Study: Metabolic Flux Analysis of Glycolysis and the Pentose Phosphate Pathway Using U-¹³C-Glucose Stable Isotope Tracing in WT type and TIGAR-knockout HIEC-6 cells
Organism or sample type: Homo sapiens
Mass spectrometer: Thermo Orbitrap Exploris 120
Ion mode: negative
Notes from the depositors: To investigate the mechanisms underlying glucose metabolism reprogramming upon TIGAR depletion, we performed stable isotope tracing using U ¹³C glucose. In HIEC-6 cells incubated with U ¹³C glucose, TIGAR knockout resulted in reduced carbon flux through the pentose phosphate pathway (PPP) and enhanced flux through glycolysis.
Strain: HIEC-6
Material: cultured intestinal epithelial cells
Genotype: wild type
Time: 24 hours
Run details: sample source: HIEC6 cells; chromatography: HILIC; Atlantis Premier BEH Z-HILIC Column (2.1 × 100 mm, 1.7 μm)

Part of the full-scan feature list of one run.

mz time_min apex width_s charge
218.852 5.32 2.2e5 2 -
351.014 5.32 2.1e5 2 -
216.099 5.32 2.0e5 5 -
178.844 5.32 1.9e5 2 -
231.974 5.32 1.9e5 2 -
186.981 5.33 2.0e6 2 -
184.974 5.33 1.8e6 2 1
337.063 5.33 1.7e6 2 1
181.976 5.33 1.4e6 2 -
243.976 5.33 1.0e6 2 1
201.981 5.33 1.0e6 2 1
215.961 5.33 1.0e6 2 1
132.049 5.33 1.0e6 2 -
84.939 5.33 1.0e6 2 -
262.985 5.33 9.6e5 4 1
104.063 5.33 9.1e5 2 -
191.020 5.33 8.7e5 2 1
350.016 5.33 8.1e5 2 -
98.025 5.33 7.6e5 2 -
86.954 5.33 6.9e5 2 -
140.984 5.33 6.6e5 2 -
168.970 5.33 6.2e5 2 -
102.932 5.33 5.9e5 2 -
361.052 5.33 5.9e5 2 1
195.051 5.33 5.3e5 4 -
163.966 5.33 4.9e5 2 -
111.009 5.33 4.8e5 2 -
193.026 5.33 4.3e5 2 -
228.961 5.33 4.2e5 2 -
169.974 5.33 4.1e5 2 -
137.965 5.33 4.0e5 2 -
540.036 5.33 3.8e5 2 -
225.981 5.33 3.8e5 2 -
373.008 5.33 3.6e5 2 1
218.942 5.33 3.5e5 14 -
541.033 5.33 3.1e5 2 1
219.982 5.33 2.9e5 3 -
203.056 5.33 2.9e5 2 -
563.015 5.33 2.7e5 2 1
132.924 5.33 2.7e5 2 -
248.978 5.33 2.5e5 2 -
250.988 5.33 2.4e5 2 -
187.976 5.33 2.3e5 2 -
228.945 5.33 2.3e5 2 -
140.981 5.33 2.2e5 2 -
71.014 5.33 2.1e5 2 -
168.028 5.33 1.9e6 3 1
202.079 5.33 1.4e6 3 1
203.087 5.33 9.9e5 2 -
371.998 5.33 6.5e5 2 -
372.963 5.33 5.7e5 2 -
249.985 5.33 5.0e5 2 -
211.028 5.33 4.4e5 2 -
351.025 5.33 4.0e5 2 1
530.087 5.33 3.8e5 2 -
528.080 5.33 3.7e5 2 1
116.921 5.33 3.6e5 2 -
320.098 5.33 3.5e5 2 -
133.052 5.33 3.5e5 2 -
138.949 5.33 3.4e5 2 -
374.005 5.33 3.4e5 2 -
244.974 5.33 3.3e5 3 -
221.077 5.33 3.2e5 2 -
187.981 5.33 2.6e5 2 -
198.958 5.33 2.6e5 2 -
106.069 5.33 2.3e5 2 -
543.040 5.33 2.2e5 2 1
562.018 5.33 2.2e5 2 -
542.043 5.33 2.1e5 2 -
532.093 5.33 2.0e5 2 -
363.058 5.33 1.9e5 3 -
151.063 5.34 1.2e6 1 -
132.030 5.34 6.7e5 1 -
253.987 5.34 2.7e5 3 -
552.069 5.34 2.1e5 2 1
173.009 5.34 3.7e5 2 -
137.892 5.34 3.2e5 18 -
250.031 5.35 4.1e5 5 1
132.900 5.35 3.8e5 5 -
301.065 5.35 2.7e5 2 -
115.004 5.35 2.1e5 3 -
132.030 5.35 1.8e6 1 1
88.040 5.35 5.9e5 3 -
130.087 5.35 2.5e5 24 -
325.025 5.35 1.9e5 3 -
316.890 5.36 4.0e5 2 1
238.913 5.36 4.4e5 3 -
248.969 5.37 9.3e5 4 1
247.971 5.37 5.3e5 4 1
225.099 5.37 4.1e5 2 1
117.929 5.37 1.5e6 1 -
192.911 5.37 1.2e6 12 -
176.895 5.37 9.1e5 9 -
304.979 5.37 4.7e5 13 -
118.927 5.37 4.6e5 3 -
236.953 5.38 8.2e5 12 -
177.903 5.38 3.4e5 12 -
114.934 5.38 7.2e5 4 -
203.023 5.38 2.5e5 9 -
132.900 5.39 3.4e5 3 -
117.929 5.40 1.5e6 2 -
200.056 5.42 1.9e6 2 1
156.067 5.42 4.7e5 2 1
118.927 5.42 3.8e5 5 -
345.141 5.43 4.4e5 2 1
201.025 5.44 1.4e6 1 -
269.081 5.44 1.0e6 2 1
114.934 5.44 7.9e5 6 -
265.083 5.44 2.8e5 2 1
98.949 5.45 2.7e5 2 -
480.985 5.45 2.1e5 10 -
201.025 5.46 1.4e6 2 -
191.984 5.46 7.1e5 5 -
238.969 5.46 2.3e5 18 -
135.895 5.46 8.6e5 4 -
128.035 5.47 5.2e5 3 -
211.929 5.47 2.6e5 11 -
305.023 5.47 2.5e5 11 -
170.046 5.47 2.5e5 2 -
188.056 5.47 1.6e6 2 1
481.983 5.47 3.7e5 10 -
287.982 5.47 2.9e5 2 -
223.020 5.47 2.4e5 11 -
190.986 5.48 2.7e5 17 -
176.047 5.48 2.2e5 1 -
78.959 5.48 2.1e5 2 -
114.020 5.49 2.2e5 1 -
114.934 5.50 6.2e5 1 -
399.980 5.50 2.4e5 10 -
317.977 5.50 2.3e5 11 -
130.051 5.50 2.3e5 2 1
235.979 5.50 2.2e5 20 -
323.146 5.50 2.0e5 10 1
174.041 5.50 1.7e6 2 1
117.929 5.50 1.5e6 5 -
176.047 5.50 9.4e5 2 1
73.029 5.51 2.0e6 1 -
330.043 5.51 3.4e5 3 -
99.009 5.51 2.9e5 1 -
114.934 5.52 6.7e5 5 -
99.009 5.53 6.6e5 2 1
74.033 5.53 3.0e5 1 -
75.036 5.53 2.3e5 2 -
216.945 5.53 1.4e6 2 1
198.934 5.54 2.2e5 2 -
78.959 5.55 4.2e5 3 -
480.184 5.55 2.0e5 3 1
305.544 5.55 2.7e5 3 2
193.903 5.55 2.1e5 1 -
634.076 5.56 1.5e6 2 1
180.900 5.56 1.5e6 1 -
628.056 5.56 1.3e6 2 1
636.083 5.56 1.1e6 3 1
218.852 5.56 6.4e5 2 1
199.851 5.56 6.3e5 1 -
111.020 5.56 4.4e5 2 1
633.073 5.56 3.7e5 2 -
273.942 5.56 2.8e5 1 -
656.058 5.56 2.6e5 3 1
306.547 5.56 2.5e5 2 -
214.859 5.56 1.2e6 2 -
135.895 5.56 1.0e6 4 1
179.892 5.56 9.8e5 1 -
349.903 5.56 7.6e5 1 1
193.903 5.56 7.0e5 1 -
269.932 5.56 5.2e5 1 -
639.093 5.56 5.1e5 2 1
178.884 5.56 4.7e5 1 -
114.949 5.56 4.5e5 3 -
641.101 5.56 4.3e5 2 1
712.020 5.56 3.7e5 1 1
197.895 5.56 3.7e5 1 -
302.534 5.56 3.5e5 2 2
706.000 5.56 3.3e5 1 1
197.903 5.56 3.1e5 2 -
222.902 5.56 2.6e5 1 -
610.088 5.56 2.4e5 2 -
270.923 5.56 2.3e5 1 -
253.915 5.56 2.0e5 1 -
235.905 5.56 2.0e5 1 -
364.968 5.56 2.0e5 1 -
268.916 5.56 1.9e5 1 -
96.970 5.57 1.4e6 3 -
78.959 5.57 8.9e5 2 -
132.900 5.57 4.5e5 4 -
172.001 5.57 3.9e5 2 -
632.070 5.57 2.0e5 2 -
117.929 5.57 1.2e6 1 -
316.890 5.58 1.9e5 5 1
159.939 5.58 2.3e5 4 -
308.076 5.59 1.9e5 3 -
272.883 5.59 1.4e6 5 -
300.049 5.59 2.6e5 3 1
306.069 5.59 2.3e5 3 -
114.934 5.60 6.9e5 4 -
196.910 5.60 3.0e5 5 -
399.980 5.60 1.9e5 4 -
192.911 5.61 9.9e5 4 -
176.895 5.61 8.7e5 5 -
191.984 5.61 7.2e5 2 -
274.105 5.61 3.4e5 2 1
117.929 5.61 1.4e6 3 -
481.983 5.62 3.0e5 4 -
211.929 5.62 2.4e5 4 -
480.985 5.62 2.3e5 3 -
135.895 5.63 8.8e5 4 -
191.984 5.63 7.1e5 2 -
117.929 5.63 1.5e6 1 -
132.900 5.63 4.3e5 4 -
317.977 5.63 2.3e5 4 -
190.986 5.63 2.3e5 2 -
78.959 5.64 1.0e6 1 -
282.958 5.64 2.2e5 1 -
147.030 5.64 2.1e5 2 -
214.859 5.64 1.6e6 1 -
218.852 5.64 7.9e5 1 -
199.851 5.64 6.4e5 1 -
198.918 5.65 1.6e6 1 -
213.908 5.65 9.0e5 2 -
180.900 5.65 3.7e5 1 -
236.903 5.65 2.1e6 1 -
469.800 5.65 8.4e5 1 -
174.947 5.65 7.0e5 3 -
202.969 5.65 6.4e5 1 -
254.913 5.65 6.0e5 1 -
568.774 5.65 1.9e5 3 -
446.820 5.66 1.5e6 7 -
349.841 5.66 1.2e6 6 -
250.866 5.66 4.5e5 8 -
331.831 5.66 4.3e5 2 -
336.069 5.66 3.5e5 2 -
333.059 5.66 9.6e5 2 -
160.930 5.66 4.8e5 3 -
544.797 5.66 2.8e5 6 -
348.843 5.67 1.1e6 7 -
398.886 5.67 1.0e6 6 -
416.850 5.67 6.1e5 5 -
608.836 5.67 3.5e5 5 -
120.032 5.67 3.2e5 17 -
606.936 5.67 2.7e5 5 -
330.833 5.67 2.4e5 7 -
782.808 5.67 2.3e5 4 -
274.867 5.67 2.3e5 2 -
267.962 5.67 2.1e5 5 -
201.071 5.67 1.9e6 6 1
488.877 5.67 1.1e6 5 -
448.816 5.67 6.5e5 5 -
318.920 5.67 4.1e5 4 -
259.858 5.67 4.0e5 2 -
397.890 5.67 3.1e5 3 -
732.722 5.67 2.7e5 4 -
586.854 5.68 6.9e5 4 -
684.831 5.68 5.5e5 3 -
330.879 5.68 2.8e5 6 -
804.789 5.68 2.4e5 4 -
634.745 5.68 2.3e5 3 -
296.895 5.68 9.0e5 4 -
534.805 5.68 4.5e5 4 -
350.839 5.68 4.1e5 6 -
654.763 5.68 2.1e5 7 -
521.984 5.68 2.1e5 3 -
202.932 5.68 4.8e5 5 -
444.953 5.68 2.0e5 3 -
666.719 5.68 2.0e5 2 -
258.851 5.69 8.7e5 7 -
556.787 5.69 4.5e5 4 -
510.859 5.69 3.8e5 6 -
232.902 5.69 3.2e5 6 -
251.864 5.69 2.4e5 10 -
458.810 5.69 2.4e5 5 -
436.828 5.70 1.8e6 5 -
412.882 5.70 1.1e6 6 -
412.870 5.70 5.3e5 4 -
554.779 5.70 2.8e5 4 -
667.717 5.70 2.2e5 5 -
652.756 5.70 2.0e5 3 -
179.884 5.70 2.0e6 4 1
390.900 5.70 1.7e6 6 -
298.858 5.70 5.7e5 4 -
178.973 5.70 2.9e5 5 -
706.813 5.70 2.4e5 4 -
203.087 5.71 1.8e6 5 -
260.939 5.71 4.6e5 5 -
434.864 5.72 9.7e5 9 -
610.800 5.72 3.5e5 5 -
234.029 5.72 3.5e5 2 -
254.913 5.72 7.8e5 3 -
152.986 5.72 4.3e5 2 -
374.911 5.72 2.4e5 3 -
232.013 5.72 2.0e5 2 -
92.034 5.72 1.9e5 19 -
585.077 5.72 2.0e5 2 -
228.009 5.72 1.9e5 2 -
176.890 5.73 1.2e6 8 -
540.054 5.73 5.0e5 2 -
728.795 5.73 2.6e5 6 -
336.887 5.73 1.2e6 10 -
532.841 5.73 7.2e5 8 -
174.947 5.73 6.1e5 4 -
630.818 5.73 3.7e5 8 -
168.921 5.73 3.0e5 17 -
180.900 5.74 4.0e5 9 -
664.756 5.74 3.1e5 3 -
566.779 5.74 4.3e5 5 -
613.140 5.75 8.6e5 2 1
180.883 5.75 6.3e5 10 -
554.823 5.75 4.5e5 5 -
265.148 5.75 2.9e5 5 -
290.088 5.75 2.6e5 2 -
784.714 5.75 2.0e5 5 -
388.065 5.75 4.9e5 2 -
236.044 5.75 4.6e5 2 -
622.170 5.75 2.6e5 1 -
616.150 5.75 2.0e5 2 -
134.895 5.76 1.4e6 2 -
212.910 5.76 3.8e5 18 -
468.802 5.76 4.5e5 7 -
196.903 5.76 3.8e5 7 -
762.732 5.76 2.1e5 4 -
750.777 5.76 1.9e5 4 -
179.884 5.77 1.8e6 1 -
141.017 5.77 9.4e5 7 -
567.777 5.77 4.9e5 6 -
456.846 5.77 3.4e5 12 -
652.800 5.77 3.0e5 4 -
116.929 5.77 2.0e6 4 -
196.889 5.77 7.9e5 3 -
318.877 5.77 5.5e5 13 -
589.759 5.77 3.5e5 5 -
195.992 5.77 1.2e6 2 1
588.761 5.77 2.3e5 7 -
316.045 5.77 1.9e5 2 -
96.960 5.78 1.1e6 2 -
158.939 5.78 4.5e5 3 -
354.839 5.78 4.4e5 5 -
402.995 5.78 8.2e5 2 1
247.032 5.78 2.9e5 2 -
195.992 5.79 1.3e6 3 -
198.918 5.79 1.0e6 5 -
569.052 5.79 7.3e5 2 -
691.027 5.79 7.0e5 2 -
570.065 5.79 6.8e5 2 -
168.981 5.79 6.7e5 1 -
565.048 5.79 5.0e5 2 1
408.012 5.79 3.1e5 2 -
336.828 5.79 2.8e5 5 -
574.068 5.79 2.7e5 2 -
567.037 5.79 2.7e5 2 -
98.949 5.79 2.2e5 7 -
276.815 5.79 6.3e5 5 -
575.082 5.79 5.1e5 2 -
262.815 5.79 3.1e5 6 -
696.043 5.79 2.5e5 2 -
168.989 5.80 4.0e5 18 -
593.050 5.80 2.9e5 2 -
99.926 5.80 1.9e5 2 -
214.859 5.80 1.2e6 3 -
168.981 5.80 7.1e5 2 -
196.889 5.80 5.5e5 5 -
426.022 5.81 9.9e5 5 1
431.039 5.81 7.1e5 4 1
179.884 5.81 1.1e6 3 -
179.892 5.81 2.2e5 4 -
271.926 5.82 1.2e6 3 1
141.017 5.82 9.9e5 2 -
345.009 5.82 9.3e5 14 -
280.808 5.82 3.2e5 5 -
210.008 5.82 1.4e6 2 1
210.029 5.82 6.1e5 2 -
547.923 5.82 2.9e5 2 -
427.964 5.82 2.8e5 2 -
166.018 5.82 2.8e5 2 -
308.005 5.82 2.5e5 1 -
302.940 5.82 2.5e5 5 -
217.083 5.82 2.3e5 2 -
362.952 5.82 2.0e5 2 -
364.968 5.82 1.9e6 2 1
265.043 5.82 1.0e6 2 -
191.984 5.82 4.3e5 5 1
329.987 5.83 2.6e5 2 -
158.939 5.83 7.7e5 5 -
201.025 5.83 3.6e5 9 -
114.934 5.84 2.9e5 4 -
117.929 5.84 6.9e5 4 -
135.895 5.84 5.9e5 5 -
191.020 5.84 4.0e5 5 -
99.926 5.84 2.8e5 3 -
179.067 5.84 2.3e5 2 -
342.954 5.85 1.3e6 2 1
140.012 5.85 6.0e5 1 -
278.992 5.85 5.0e5 2 1
256.862 5.85 3.8e5 7 -
296.829 5.85 4.4e5 12 1
243.028 5.85 3.6e5 2 -
238.969 5.85 2.0e5 31 -
117.929 5.86 7.8e5 1 -
193.026 5.86 2.2e5 8 -
274.872 5.86 1.5e6 8 -
141.017 5.86 1.0e6 5 -
445.053 5.86 1.3e6 2 1
